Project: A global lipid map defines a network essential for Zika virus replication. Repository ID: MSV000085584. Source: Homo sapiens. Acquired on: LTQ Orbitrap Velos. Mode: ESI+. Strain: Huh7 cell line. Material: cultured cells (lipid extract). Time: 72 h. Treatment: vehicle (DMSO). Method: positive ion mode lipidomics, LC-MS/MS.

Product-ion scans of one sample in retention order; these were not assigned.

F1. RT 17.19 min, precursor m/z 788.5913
peak,m/z,Int.
1,601.6485,14
2,602.6279,20
3,603.6443,100
4,730.6131,81

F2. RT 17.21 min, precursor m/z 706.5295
peak,m/z,Int.
1,184.0737,100
2,185.0773,28
3,186.0780,12

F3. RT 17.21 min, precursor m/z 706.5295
peak,m/z,Int.
1,184.0443,100
2,185.0453,34
3,186.0263,13

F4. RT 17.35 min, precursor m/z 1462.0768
peak,m/z,Int.
1,730.6031,60
2,731.6058,100
3,732.6003,54
4,744.6066,8
5,745.6187,13
6,746.5927,7
7,914.7859,5
8,915.7417,4
9,1403.0872,5

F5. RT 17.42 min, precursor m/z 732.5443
peak,m/z,Int.
1,184.0435,100
2,185.0179,29
3,186.0087,11

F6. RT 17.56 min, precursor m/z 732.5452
peak,m/z,Int.
1,184.0214,100
2,185.0107,29
3,186.0390,12

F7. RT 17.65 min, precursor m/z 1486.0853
peak,m/z,Int.
1,730.5880,97
2,744.6223,13
3,756.5992,100
4,757.3392,5
5,770.6306,12
6,913.6616,7
7,939.7971,5
8,1427.1069,5

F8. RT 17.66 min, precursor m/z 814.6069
peak,m/z,Int.
1,627.6440,6
2,628.7197,12
3,629.6776,56
4,755.5583,7
5,756.6390,100

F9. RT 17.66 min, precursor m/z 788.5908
peak,m/z,Int.
1,603.5995,100
2,647.5834,31
3,730.6006,42

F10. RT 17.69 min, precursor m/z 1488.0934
peak,m/z,Int.
1,730.6356,60
2,731.6218,85
3,732.6258,45
4,744.6196,7
5,745.6996,12
6,746.6555,5
7,756.6354,54
8,757.6390,100
9,758.6376,46
10,770.7071,9
11,771.6652,12
12,772.7305,7
13,914.6876,5
14,1429.1633,10

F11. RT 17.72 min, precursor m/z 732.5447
peak,m/z,Int.
1,184.0344,100
2,185.0398,26
3,186.0197,10

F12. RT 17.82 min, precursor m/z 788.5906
peak,m/z,Int.
1,603.6051,79
2,604.2559,4
3,647.6141,100
4,730.6323,18

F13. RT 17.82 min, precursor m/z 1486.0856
peak,m/z,Int.
1,730.6207,91
2,744.7152,13
3,756.6204,100
4,757.4276,4
5,770.6340,12
6,913.7533,4
7,939.7000,5
8,1427.1735,5

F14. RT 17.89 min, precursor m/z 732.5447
peak,m/z,Int.
1,184.0435,100
2,185.0450,27
3,186.0445,11

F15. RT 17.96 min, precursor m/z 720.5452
peak,m/z,Int.
1,125.0001,3
2,184.0738,100
3,185.0774,26
4,186.0782,11

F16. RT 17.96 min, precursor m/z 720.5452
peak,m/z,Int.
1,184.0289,100
2,185.0182,29
3,185.9909,12
4,596.6091,9

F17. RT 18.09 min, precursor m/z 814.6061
peak,m/z,Int.
1,627.6604,10
2,628.6766,14
3,629.6442,100
4,673.5944,8
5,756.6282,45

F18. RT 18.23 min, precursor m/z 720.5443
peak,m/z,Int.
1,125.0001,3
2,184.0738,100
3,185.0773,25
4,186.0781,11

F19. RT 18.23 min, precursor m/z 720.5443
peak,m/z,Int.
1,184.0081,100
2,185.0104,31
3,185.9824,12

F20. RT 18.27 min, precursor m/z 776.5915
peak,m/z,Int.
1,577.6063,4
2,591.6055,36
3,635.6086,100
4,718.6053,30

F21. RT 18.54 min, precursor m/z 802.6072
peak,m/z,Int.
1,95.0852,7
2,99.9594,5
3,114.1419,5
4,119.9882,5
5,184.0737,100
6,196.9166,6
7,242.0721,6
8,318.3512,6
9,341.1771,7
10,400.4362,6
11,567.2581,6
12,610.1244,6
13,617.5503,51
14,619.4835,11

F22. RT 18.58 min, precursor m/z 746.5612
peak,m/z,Int.
1,184.0883,100
2,185.0635,31
3,186.0419,13
4,622.6524,4

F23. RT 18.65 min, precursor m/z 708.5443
peak,m/z,Int.
1,184.0738,100
2,185.0773,27
3,186.0781,12

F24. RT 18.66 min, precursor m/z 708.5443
peak,m/z,Int.
1,184.0207,100
2,185.0161,31
3,186.0062,14

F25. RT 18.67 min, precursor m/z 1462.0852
peak,m/z,Int.
1,706.5922,95
2,720.6337,12
3,756.6346,100
4,770.6720,16
5,889.5507,5
6,939.7443,7
7,1403.1144,6

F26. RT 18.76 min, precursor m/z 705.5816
peak,m/z,Int.
1,184.0737,100
2,185.0773,28
3,186.0779,11

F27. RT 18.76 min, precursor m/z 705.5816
peak,m/z,Int.
1,184.0493,100
2,185.0531,36
3,186.0771,16
4,687.6878,15

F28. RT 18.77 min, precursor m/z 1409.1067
peak,m/z,Int.
1,703.6077,69
2,704.6262,7
3,705.7568,9
4,706.6275,83
5,717.7025,5
6,720.6551,12
7,887.8706,5
8,888.9727,14
9,889.6869,100

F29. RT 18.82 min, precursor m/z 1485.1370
peak,m/z,Int.
1,703.6218,52
2,782.6169,75
3,796.6641,9
4,965.6541,100

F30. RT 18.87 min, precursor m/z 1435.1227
peak,m/z,Int.
1,703.6624,54
2,717.6840,4
3,732.6003,74
4,746.6720,8
5,915.6650,100
6,916.3888,3

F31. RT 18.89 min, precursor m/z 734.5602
peak,m/z,Int.
1,184.0454,100
2,185.0673,29
3,186.0537,11

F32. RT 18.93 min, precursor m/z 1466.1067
peak,m/z,Int.
1,732.6857,60
2,733.6622,100
3,734.6243,57
4,746.6321,9
5,747.7451,13
6,748.6732,9
7,915.7601,3
8,916.7273,6
9,1407.1707,6

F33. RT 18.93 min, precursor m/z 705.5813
peak,m/z,Int.
1,184.0736,100
2,185.0773,28
3,186.0780,11

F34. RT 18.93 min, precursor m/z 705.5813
peak,m/z,Int.
1,184.0217,100
2,184.9939,30
3,185.9735,12
4,687.6029,15

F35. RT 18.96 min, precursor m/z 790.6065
peak,m/z,Int.
1,604.6400,4
2,605.6114,25
3,649.6936,37
4,732.6345,100

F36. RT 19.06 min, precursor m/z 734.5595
peak,m/z,Int.
1,184.0966,100
2,185.0929,30
3,186.0818,12

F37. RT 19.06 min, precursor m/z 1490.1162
peak,m/z,Int.
1,732.6570,56
2,733.6523,100
3,734.6539,53
4,746.6925,9
5,747.7249,11
6,748.7567,7
7,758.6904,63
8,759.6655,95
9,760.6665,59
10,772.6891,11
11,773.7031,14
12,774.7433,9
13,942.8245,6
14,1433.2595,9

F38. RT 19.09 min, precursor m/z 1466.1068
peak,m/z,Int.
1,732.6221,61
2,733.6262,100
3,734.5940,59
4,746.6261,10
5,747.6279,15
6,748.6271,8
7,916.6904,6
8,917.7367,6
9,1407.1150,7

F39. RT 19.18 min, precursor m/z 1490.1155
peak,m/z,Int.
1,732.6155,94
2,746.6402,14
3,758.6235,100
4,772.6133,14
5,915.6865,5
6,941.6885,6
7,1431.1901,5

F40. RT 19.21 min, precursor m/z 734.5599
peak,m/z,Int.
1,184.0478,100
2,185.0018,29
3,186.0594,10

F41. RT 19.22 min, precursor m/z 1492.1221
peak,m/z,Int.
1,732.6149,57
2,733.6121,88
3,734.6317,50
4,746.7049,10
5,747.6965,13
6,748.7157,8
7,758.6473,56
8,759.6494,100
9,760.6346,55
10,772.6207,6
11,773.6701,14
12,774.6407,12
13,942.7258,6
14,1433.2300,10

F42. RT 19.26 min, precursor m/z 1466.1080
peak,m/z,Int.
1,732.6686,61
2,733.6683,100
3,734.6441,54
4,746.6480,8
5,747.6793,15
6,748.6586,8
7,916.7322,6
8,917.7806,4
9,1407.1835,5

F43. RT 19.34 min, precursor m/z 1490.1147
peak,m/z,Int.
1,732.6318,97
2,733.4239,3
3,746.6017,13
4,758.6409,100
5,772.6810,16
6,915.6664,6
7,941.6653,6
8,1431.2961,5

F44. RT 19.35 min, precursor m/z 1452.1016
peak,m/z,Int.
1,720.6117,96
2,732.6007,100
3,734.6517,15
4,746.6691,17
5,903.6250,6
6,915.6140,7
7,1393.1176,6

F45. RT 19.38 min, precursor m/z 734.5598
peak,m/z,Int.
1,184.0806,100
2,185.0567,27
3,186.0082,10

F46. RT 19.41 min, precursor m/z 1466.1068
peak,m/z,Int.
1,732.6177,59
2,733.6321,100
3,734.6258,57
4,746.7130,8
5,747.6267,14
6,748.6238,8
7,916.6929,5
8,917.6740,4
9,1407.2572,5

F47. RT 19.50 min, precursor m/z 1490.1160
peak,m/z,Int.
1,732.6195,98
2,746.6708,15
3,758.6345,100
4,759.3238,5
5,772.6812,17
6,915.8007,6
7,941.6826,5
8,1431.1840,6

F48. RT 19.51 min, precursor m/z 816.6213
peak,m/z,Int.
1,629.7146,3
2,630.7125,5
3,631.6394,35
4,675.5959,11
5,758.6235,100

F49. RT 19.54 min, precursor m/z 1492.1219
peak,m/z,Int.
1,732.6766,67
2,733.6795,90
3,734.6796,61
4,746.6719,11
5,747.6675,19
6,748.7411,10
7,758.6837,63
8,759.6813,100
9,760.6703,66
10,772.6636,10
11,773.7500,15
12,774.6550,14
13,916.8459,9
14,1433.2007,10

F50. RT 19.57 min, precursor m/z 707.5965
peak,m/z,Int.
1,125.0001,3
2,184.0737,100
3,185.0773,28
4,186.0781,11

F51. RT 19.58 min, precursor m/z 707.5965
peak,m/z,Int.
1,184.0677,100
2,185.0938,35
3,186.0397,12
4,689.6776,8

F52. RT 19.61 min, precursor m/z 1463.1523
peak,m/z,Int.
1,705.6637,63
2,719.6592,3
3,758.6467,97
4,772.6376,8
5,941.7054,100

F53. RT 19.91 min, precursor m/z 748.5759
peak,m/z,Int.
1,184.0523,100
2,185.0204,30
3,186.0413,10

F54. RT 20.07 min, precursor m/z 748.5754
peak,m/z,Int.
1,184.0665,100
2,185.0473,29
3,186.0164,11
4,364.2623,9
5,385.3517,4
6,624.6401,3

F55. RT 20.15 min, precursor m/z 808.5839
peak,m/z,Int.
1,184.0611,100
2,624.6144,7
3,625.6821,3
4,747.6845,6
5,748.6070,48
6,749.5942,20

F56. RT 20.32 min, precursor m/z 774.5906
peak,m/z,Int.
1,184.0079,100
2,185.0012,24
3,186.0367,7
4,385.2971,9
5,390.2742,27
6,650.6006,4
7,756.6163,5

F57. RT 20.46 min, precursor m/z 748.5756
peak,m/z,Int.
1,184.0099,100
2,185.0012,29
3,186.0153,13
4,364.2786,6
5,385.3132,4
6,624.6406,7

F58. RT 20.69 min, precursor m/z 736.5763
peak,m/z,Int.
1,125.0000,4
2,184.0737,100
3,185.0773,26
4,186.0780,11

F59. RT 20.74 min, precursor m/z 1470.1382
peak,m/z,Int.
1,734.0725,4
2,734.7087,56
3,735.6954,100
4,736.6841,53
5,748.7152,7
6,749.6958,15
7,750.7826,8
8,918.8376,5
9,919.7386,4
10,1411.3699,5

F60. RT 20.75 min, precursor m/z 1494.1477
peak,m/z,Int.
1,734.6700,96
2,748.6909,13
3,760.6346,100
4,761.4841,4
5,774.6796,16
6,917.6819,6
7,943.7137,6
8,1435.1444,7

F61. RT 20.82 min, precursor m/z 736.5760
peak,m/z,Int.
1,184.0737,100
2,185.0772,27
3,186.0780,11

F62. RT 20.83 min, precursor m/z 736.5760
peak,m/z,Int.
1,184.0434,100
2,185.0072,32
3,186.0271,14

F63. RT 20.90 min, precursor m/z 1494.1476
peak,m/z,Int.
1,734.6323,88
2,748.6618,14
3,760.6566,100
4,761.7267,5
5,774.6249,16
6,917.7726,6
7,943.8452,5
8,1435.3453,5

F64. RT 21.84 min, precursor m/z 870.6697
peak,m/z,Int.
1,684.7667,6
2,685.7093,100
3,729.6564,35
4,769.7361,3
5,772.9662,6
6,788.5798,6
7,812.7859,39
8,824.9257,8
9,851.6738,8
10,853.3418,4

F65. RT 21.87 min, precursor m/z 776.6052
peak,m/z,Int.
1,184.0523,100
2,185.0143,24
3,186.0118,6
4,385.2847,33
5,392.3083,93
6,651.6221,3
7,652.6267,7
8,758.6096,14

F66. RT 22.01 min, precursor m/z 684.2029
peak,m/z,Int.
1,149.0453,35
2,221.0851,46
3,223.0645,7
4,225.0436,34
5,239.0958,17
6,266.9999,7
7,281.0521,17
8,285.0107,26
9,299.0625,15
10,341.0190,100
11,355.0711,60
12,359.0298,96
13,400.9859,17
14,429.0902,28

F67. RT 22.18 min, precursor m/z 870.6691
peak,m/z,Int.
1,309.2883,4
2,401.4648,4
3,528.4888,7
4,684.9329,8
5,685.8286,100
6,729.4961,8
7,790.7452,8
8,812.6955,92
9,817.6414,7
10,824.7870,9
11,825.8022,4
12,851.6477,7
13,852.6473,5
14,853.8787,7

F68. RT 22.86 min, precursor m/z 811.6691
peak,m/z,Int.
1,184.0592,100
2,751.6617,11
3,752.6252,5
4,793.7292,18

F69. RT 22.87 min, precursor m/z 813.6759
peak,m/z,Int.
1,184.0478,100
2,185.0150,20
3,186.0087,7
4,628.6464,5
5,753.7488,3
6,794.7704,5
7,795.7199,13
8,796.7415,3

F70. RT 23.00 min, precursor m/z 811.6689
peak,m/z,Int.
1,184.0353,100
2,670.7081,10
3,751.7108,16
4,752.6631,9
5,793.7756,21

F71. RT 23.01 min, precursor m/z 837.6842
peak,m/z,Int.
1,184.0031,55
2,652.5930,11
3,653.7144,5
4,776.7787,10
5,777.6651,100
6,778.6411,45
7,819.7259,13

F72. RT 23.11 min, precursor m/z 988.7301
peak,m/z,Int.
1,610.5407,16
2,679.6478,15
3,726.7457,34
4,732.6052,17
5,750.6449,9
6,753.9238,11
7,792.7659,12
8,928.6644,33
9,929.9819,31
10,942.1525,15
11,953.8569,26
12,970.8382,49
13,972.0217,100
14,977.2170,20

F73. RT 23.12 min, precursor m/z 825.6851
peak,m/z,Int.
1,184.0637,100
2,683.7081,4
3,684.7238,19
4,765.6255,14
5,766.7028,11
6,807.7307,22

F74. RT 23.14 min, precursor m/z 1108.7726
peak,m/z,Int.
1,482.3353,67
2,604.8438,26
3,622.6452,39
4,644.1093,26
5,753.5127,30
6,840.7581,17
7,895.7934,23
8,974.1963,59
9,1048.9922,31
10,1049.8557,69
11,1072.6957,26
12,1075.8584,18
13,1090.1674,100
14,1090.9988,54

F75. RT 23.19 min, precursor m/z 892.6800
peak,m/z,Int.
1,184.0002,100
2,707.7702,3

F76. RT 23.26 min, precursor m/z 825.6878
peak,m/z,Int.
1,184.0759,100
2,185.0719,4
3,683.7078,7
4,684.7239,31
5,765.7200,5
6,766.6708,5
7,807.7620,12

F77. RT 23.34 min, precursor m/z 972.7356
peak,m/z,Int.
1,618.8364,16
2,628.8764,25
3,629.7855,42
4,630.8392,100
5,631.8830,18
6,646.7717,41
7,647.7419,13
8,648.7350,86
9,660.2996,26
10,887.8248,26
11,910.0093,19
12,914.9736,17
13,954.7977,13
14,955.7643,22

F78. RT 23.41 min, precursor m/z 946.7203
peak,m/z,Int.
1,586.6881,9
2,604.7203,16
3,772.9412,29
4,818.8001,35
5,887.6653,50
6,888.8105,34
7,900.7984,14
8,909.8329,52
9,911.1102,13
10,915.6320,16
11,928.8141,100

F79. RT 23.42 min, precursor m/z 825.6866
peak,m/z,Int.
1,184.0637,88
2,641.7109,4
3,683.7101,5
4,684.7050,32
5,764.7534,10
6,765.7049,100
7,766.6895,36
8,807.7739,15

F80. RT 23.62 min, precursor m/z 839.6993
peak,m/z,Int.
1,184.0326,100
2,779.6916,15
3,780.6595,7
4,821.7898,28

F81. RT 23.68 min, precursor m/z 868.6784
peak,m/z,Int.
1,184.0467,100
2,810.7869,6

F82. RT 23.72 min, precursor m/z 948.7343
peak,m/z,Int.
1,431.4954,20
2,606.7630,6
3,619.5852,21
4,624.7693,100
5,625.4843,15
6,775.6122,10
7,786.4944,21
8,811.7974,6
9,889.5820,10
10,890.8209,32
11,902.8313,8
12,904.7556,5
13,930.8398,28
14,932.3085,19

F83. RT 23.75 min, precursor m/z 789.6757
peak,m/z,Int.
1,184.0831,100
2,185.0925,26
3,186.1317,6
4,770.8457,3
5,771.7880,13

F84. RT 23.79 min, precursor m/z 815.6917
peak,m/z,Int.
1,184.0282,100
2,185.0198,17
3,186.0166,4
4,796.7255,12
5,797.7678,15

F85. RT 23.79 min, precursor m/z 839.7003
peak,m/z,Int.
1,184.0015,100
2,654.6247,6
3,779.6704,29
4,780.6683,10
5,792.7249,4
6,821.7616,26

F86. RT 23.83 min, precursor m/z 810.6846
peak,m/z,Int.
1,146.9821,15
2,184.0738,100
3,185.0774,9
4,207.9985,7
5,262.2540,4
6,264.2692,16
7,626.5863,14
8,627.5895,84
9,750.5822,4
10,751.5828,33
11,810.6835,5

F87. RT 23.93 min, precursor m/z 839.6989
peak,m/z,Int.
1,184.0117,20
2,655.6932,4
3,778.8440,11
4,779.7174,100
5,780.6877,36
6,821.7952,5

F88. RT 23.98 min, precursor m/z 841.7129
peak,m/z,Int.
1,184.0125,100
2,184.9776,3
3,656.6326,4
4,780.6273,3
5,781.6678,16
6,782.7660,3
7,811.8944,3
8,822.7772,3
9,823.8038,12

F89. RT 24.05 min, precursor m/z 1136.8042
peak,m/z,Int.
1,631.8661,7
2,632.7117,22
3,633.7466,6
4,634.7540,13
5,649.6697,8
6,650.9195,24
7,715.5330,14
8,835.9254,7
9,856.5944,7
10,973.8414,6
11,975.0049,8
12,1013.9376,19
13,1078.4249,29
14,1118.6884,100

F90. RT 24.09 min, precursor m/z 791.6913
peak,m/z,Int.
1,184.0457,100
2,185.0217,27
3,186.0036,10
4,606.6953,10
5,666.7137,14
6,667.7155,15
7,772.9695,4
8,773.8650,8

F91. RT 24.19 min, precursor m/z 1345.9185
peak,m/z,Int.
1,523.5203,44
2,548.5681,89
3,550.7532,30
4,822.5080,71
5,825.5378,29
6,827.6180,37
7,852.5137,50
8,863.7518,73
9,867.6891,57
10,1027.2906,56
11,1230.2225,56
12,1256.2321,40
13,1305.2188,22
14,1328.0096,100
